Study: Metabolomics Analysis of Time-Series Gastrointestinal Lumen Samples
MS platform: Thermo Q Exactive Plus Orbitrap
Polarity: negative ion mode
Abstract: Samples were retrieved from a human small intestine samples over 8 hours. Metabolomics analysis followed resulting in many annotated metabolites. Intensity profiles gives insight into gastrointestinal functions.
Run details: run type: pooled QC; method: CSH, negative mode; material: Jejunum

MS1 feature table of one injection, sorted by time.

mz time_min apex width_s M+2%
286.9109 4.37 5.8e5 31 -
212.9258 4.37 2.4e5 3 -
212.1025 4.37 1.3e5 3 -
382.9140 4.37 1.2e5 3 -
364.8878 4.37 1.1e5 2 -
404.8959 4.38 1.3e5 5 -
753.5404 4.39 1.6e5 6 -
447.2168 4.39 1.3e5 3 -
209.9332 4.39 1.1e5 6 -
503.3317 4.41 2.1e5 3 -
213.1327 4.41 1.4e5 14 -
397.2840 4.41 4.0e5 3 32
135.0343 4.41 2.0e5 6 -
385.3312 4.41 1.3e5 2 -
513.2902 4.42 4.1e5 3 -
671.5997 4.42 1.7e5 3 -
453.3126 4.43 8.8e5 3 22
477.3573 4.43 6.9e5 3 -
463.3420 4.43 4.9e5 3 -
407.3130 4.43 3.3e5 3 -
672.6030 4.43 1.5e5 3 -
524.3755 4.43 1.5e5 2 -
156.9794 4.43 1.2e5 2 -
365.3411 4.44 9.9e5 3 -
556.8545 4.44 1.2e5 5 -
836.5358 4.46 1.6e5 3 -
212.1336 4.46 9.0e5 5 -
126.9996 4.46 6.9e5 2 -
835.5327 4.48 3.8e5 3 -
291.0065 4.48 1.8e5 13 -
748.5533 4.48 1.5e5 1 -
287.9105 4.48 1.3e5 1 -
135.0342 4.48 2.1e5 4 -
500.9145 4.48 1.1e5 4 -
655.4203 4.49 1.2e5 2 -
212.0926 4.49 4.2e5 4 -
370.2428 4.50 1.4e5 2 -
148.1116 4.50 1.3e5 3 -
772.5564 4.51 7.1e5 4 -
712.5352 4.51 6.8e5 4 -
297.9965 4.51 1.8e5 18 -
788.5437 4.51 1.6e5 3 -
521.3836 4.51 1.1e5 3 -
212.0516 4.52 2.4e5 11 -
212.0995 4.52 2.3e5 2 -
211.2265 4.52 1.6e5 2 -
230.0479 4.52 1.1e5 4 -
213.0188 4.53 1.4e5 10 -
885.5483 4.53 4.2e5 4 14
135.0344 4.54 1.9e5 4 -
212.0208 4.56 7.2e5 2 -
139.0054 4.57 4.2e5 19 -
381.0079 4.58 1.3e5 4 -
212.9261 4.59 2.5e5 4 -
212.0926 4.59 2.3e5 2 -
211.2266 4.59 1.7e5 3 -
815.5627 4.59 1.2e5 3 -
135.0343 4.60 2.1e5 11 -
336.9630 4.60 1.3e5 7 -
861.5478 4.60 2.6e5 3 -
814.5594 4.60 2.4e5 4 -
768.5388 4.60 2.3e5 3 -
732.5622 4.60 2.0e5 3 -
792.5828 4.60 1.5e5 3 -
745.5472 4.60 1.3e5 3 -
838.5592 4.61 4.0e5 3 -
212.0549 4.63 3.7e5 15 -
126.9996 4.65 7.1e5 5 -
156.9958 4.65 1.3e5 2 -
744.5539 4.65 1.1e5 3 -
212.0993 4.66 1.8e5 4 -
353.3414 4.66 1.4e5 3 -
137.0259 4.67 2.0e5 10 -
445.3675 4.67 1.2e5 3 -
139.0054 4.68 4.5e5 8 -
775.5965 4.69 2.1e5 3 -
212.0142 4.70 9.6e5 9 -
288.9077 4.70 3.4e5 31 -
212.0959 4.70 2.2e5 9 -
212.1271 4.70 8.3e5 2 -
212.0481 4.71 1.2e5 2 -
750.5276 4.72 1.0e6 4 33
774.5719 4.72 4.6e5 5 -
714.5504 4.72 3.7e5 4 -
840.5738 4.72 2.9e5 4 -
332.2696 4.72 1.4e5 3 -
211.2260 4.73 1.7e5 3 -
370.2426 4.73 1.5e5 3 -
212.9262 4.74 2.5e5 6 -
213.1353 4.74 1.4e5 10 -
850.5695 4.75 2.6e5 3 -
846.6319 4.75 2.1e5 4 -
411.3000 4.75 1.2e5 2 -
435.3442 4.76 3.0e5 3 -
116.9269 4.77 1.4e5 8 -
449.3287 4.77 2.3e5 3 -
212.1266 4.78 6.3e5 2 -
212.0530 4.78 2.8e5 6 -
159.9741 4.78 1.9e5 7 -
484.3291 4.78 1.5e5 3 -
387.0251 4.78 1.3e5 9 -
648.3693 4.78 1.3e5 6 -
379.3570 4.78 1.1e5 3 -
761.5801 4.79 5.0e5 3 -
814.5590 4.79 4.7e5 3 -
116.0238 4.79 1.1e5 2 -
212.1331 4.80 1.1e6 4 -
211.2267 4.80 1.4e5 4 -
215.0813 4.80 1.1e5 2 -
139.0054 4.80 3.6e5 2 -
500.9147 4.80 1.1e5 6 -
135.0343 4.81 2.3e5 4 -
268.9004 4.82 1.7e5 3 -
334.1056 4.82 1.2e5 3 -
445.2200 4.82 3.8e5 26 -
508.3477 4.82 2.4e5 18 -
209.0033 4.82 1.1e5 4 -
559.3065 4.82 1.1e5 4 -
212.1264 4.84 6.9e5 4 -
439.3332 4.84 4.1e5 4 -
864.5743 4.85 3.9e5 4 -
212.0583 4.86 6.3e5 104 -
449.3620 4.86 4.0e5 3 -
463.3777 4.86 3.6e5 3 -
358.9938 4.86 1.2e5 2 -
223.0190 4.86 3.6e5 29 -
141.0517 4.86 1.2e5 8 -
288.0297 4.86 1.1e5 4 -
449.3111 4.87 5.6e5 7 -
419.3185 4.87 4.3e5 7 -
143.1062 4.87 3.6e5 11 -
135.0342 4.87 2.4e5 6 -
533.4199 4.87 2.1e5 3 -
341.2685 4.87 1.6e5 3 -
446.3548 4.87 1.5e5 2 -
383.1734 4.87 1.4e5 6 -
287.9934 4.87 1.4e5 5 -
396.8752 4.87 1.2e5 7 -
143.0196 4.87 1.1e5 8 -
750.5277 4.88 1.0e6 3 31
507.3727 4.88 9.5e5 6 -
492.3605 4.88 8.9e5 7 -
378.2748 4.88 4.9e5 7 -
298.1290 4.88 4.7e5 6 -
714.5508 4.88 4.4e5 3 -
774.5721 4.88 4.2e5 2 -
672.4137 4.88 4.0e5 5 -
316.1031 4.88 3.5e5 6 -
434.3371 4.88 3.0e5 6 -
465.3243 4.88 2.8e5 6 -
262.0201 4.88 2.5e5 20 -
202.9861 4.88 2.4e5 16 -
393.2943 4.88 2.4e5 4 -
256.0820 4.88 1.8e5 7 -
409.2435 4.88 1.8e5 4 -
274.1802 4.88 1.7e5 3 -
612.3923 4.88 1.7e5 2 -
269.2478 4.88 1.5e5 10 -
440.3370 4.88 1.4e5 4 -
236.1041 4.88 1.2e5 5 -
764.5438 4.88 1.2e5 4 -
373.3129 4.88 1.2e5 4 -
300.9111 4.88 1.1e5 6 -
212.0143 4.88 1.1e6 7 -
226.0895 4.88 2.1e5 4 -
558.4587 4.88 1.5e5 4 -
314.9267 4.89 3.4e5 75 -
418.9115 4.89 1.8e5 8 -
336.9087 4.89 1.7e5 6 -
474.8521 4.89 1.5e5 5 -
221.1535 4.89 1.4e5 4 -
416.2825 4.89 1.2e5 4 -
265.1468 4.89 1.2e5 5 -
445.2199 4.90 5.1e5 3 54
394.2616 4.90 4.5e5 3 -
230.0480 4.90 2.6e5 6 -
269.0874 4.90 2.5e5 4 -
220.0189 4.90 1.7e5 9 -
297.1520 4.90 1.6e5 4 -
286.1106 4.90 1.4e5 3 -
213.0215 4.90 1.4e5 6 -
433.3339 4.91 9.6e5 6 -
166.0314 4.91 4.1e5 8 -
508.3739 4.91 3.6e5 5 -
393.2824 4.91 3.5e5 8 -
557.4555 4.91 3.1e5 5 -
577.4127 4.91 2.9e5 5 -
471.3824 4.91 2.6e5 4 -
359.1522 4.91 2.4e5 6 -
294.1784 4.91 2.4e5 5 -
414.8858 4.91 1.8e5 9 -
533.4039 4.91 1.8e5 6 -
276.9419 4.91 1.5e5 3 -
126.3433 4.91 1.5e5 5 -
379.2669 4.91 1.3e5 3 -
417.3211 4.91 1.3e5 5 -
405.2663 4.91 1.2e5 4 -
681.5058 4.91 1.2e5 2 -
146.0232 4.91 1.2e5 3 -
472.2375 4.91 1.2e5 3 -
